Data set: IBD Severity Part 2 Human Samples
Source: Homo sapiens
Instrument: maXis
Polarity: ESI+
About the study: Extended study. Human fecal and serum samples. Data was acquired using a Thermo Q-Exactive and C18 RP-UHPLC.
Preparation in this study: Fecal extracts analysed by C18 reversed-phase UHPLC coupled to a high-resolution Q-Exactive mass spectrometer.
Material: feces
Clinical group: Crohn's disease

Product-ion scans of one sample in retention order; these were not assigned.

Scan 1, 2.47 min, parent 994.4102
mz: [143.0680, 145.0491, 185.0828, 203.0918, 221.1020, 222.1046, 279.1441, 325.1069, 383.1537, 384.1594, 441.1967, 442.2032, 443.2001, 545.2064, 603.2458, 604.2542, 622.0274, 765.3036]
height: [19, 7, 13, 26, 100, 6, 19, 27, 94, 9, 31, 14, 6, 23, 17, 9, 6, 16]

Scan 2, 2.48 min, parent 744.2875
mz: [143.0698, 279.1428, 445.1214, 460.1666, 541.6984, 644.0156, 645.0128, 651.2568, 651.7693, 673.1760, 741.2773, 741.7757, 742.2773, 742.7816, 744.2830]
height: [4, 4, 5, 4, 6, 21, 8, 4, 4, 4, 100, 57, 40, 11, 35]

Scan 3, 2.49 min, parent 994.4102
mz: [97.0289, 143.0699, 185.0829, 203.0909, 221.1031, 222.1091, 279.1437, 325.1085, 383.1543, 384.1591, 441.2013, 442.2036, 545.2067, 546.2136, 603.2524, 661.2974, 823.3435, 863.3289]
height: [14, 34, 10, 47, 100, 15, 28, 11, 84, 17, 42, 10, 27, 10, 24, 5, 8, 4]

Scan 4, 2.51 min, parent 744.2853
mz: [431.1557, 467.1482, 520.1771, 570.2212, 570.7037, 631.2335, 644.0132, 645.0218, 663.2125, 734.5705, 741.2723, 741.6830, 741.7731, 742.2784, 742.3989, 742.7806, 744.2844]
height: [4, 4, 6, 6, 4, 4, 8, 4, 4, 4, 100, 4, 69, 34, 3, 11, 17]

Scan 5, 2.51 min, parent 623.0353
mz: [289.9439, 331.9533, 351.9599, 393.9733, 395.9677, 413.9772, 415.9748, 455.9881, 457.9814, 475.9949, 477.9892, 478.9877, 540.0076, 541.0072, 558.0177, 559.0184, 623.0328]
height: [5, 6, 5, 12, 4, 7, 8, 16, 4, 15, 32, 5, 87, 8, 33, 5, 100]

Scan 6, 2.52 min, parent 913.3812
mz: [113.0591, 143.0707, 145.0503, 185.0832, 203.0911, 221.1023, 222.1042, 279.1450, 325.1152, 383.1589, 384.1518, 441.1967, 442.2040, 499.2464, 545.2131, 603.2507, 604.2413, 661.2864]
height: [7, 61, 13, 22, 43, 100, 11, 45, 9, 66, 14, 33, 14, 11, 8, 15, 7, 8]

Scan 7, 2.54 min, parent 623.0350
mz: [289.9437, 290.9278, 311.9462, 331.9544, 351.9601, 393.9701, 413.9750, 415.9732, 455.9878, 475.9903, 477.0000, 477.9901, 478.9846, 540.0063, 541.0106, 558.0157, 623.0321]
height: [5, 4, 4, 6, 7, 14, 9, 10, 16, 14, 5, 33, 4, 81, 6, 29, 100]

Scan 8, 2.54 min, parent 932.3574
mz: [152.0741, 221.1019, 279.1359, 311.1510, 383.1539, 704.9470, 711.7716, 842.3041, 932.3437]
height: [6, 14, 5, 6, 8, 7, 7, 6, 100]

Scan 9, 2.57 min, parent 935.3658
mz: [203.0865, 221.0974, 265.0785, 279.1385, 629.2811, 741.2803, 932.3497, 932.8471, 933.3543, 933.8557, 935.3549]
height: [12, 12, 5, 15, 5, 7, 100, 42, 35, 12, 30]

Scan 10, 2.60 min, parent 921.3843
mz: [143.0708, 145.0484, 163.0687, 173.0832, 185.0821, 203.0923, 221.1017, 243.0868, 279.1431, 383.1480, 398.1896, 423.6565, 464.1808, 618.2188, 643.2388, 787.2827, 921.3769]
height: [35, 9, 7, 5, 14, 40, 29, 14, 9, 5, 6, 5, 5, 6, 5, 5, 100]

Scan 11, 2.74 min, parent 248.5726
mz: [78.0341, 80.0480, 84.9607, 106.0288, 124.0397, 125.0431, 126.0025, 133.9972, 141.0234, 151.0428, 159.0114, 177.0195, 195.0358]
height: [4, 4, 7, 16, 100, 14, 3, 4, 4, 3, 5, 7, 4]

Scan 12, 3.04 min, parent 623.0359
mz: [125.9921, 290.9296, 331.9527, 351.9607, 373.9631, 393.9713, 395.9656, 413.9757, 415.9726, 455.9861, 457.9833, 475.9954, 477.9897, 540.0057, 541.0112, 558.0164, 559.0195, 623.0306]
height: [5, 5, 5, 7, 5, 16, 5, 10, 12, 15, 5, 23, 40, 96, 12, 31, 5, 100]
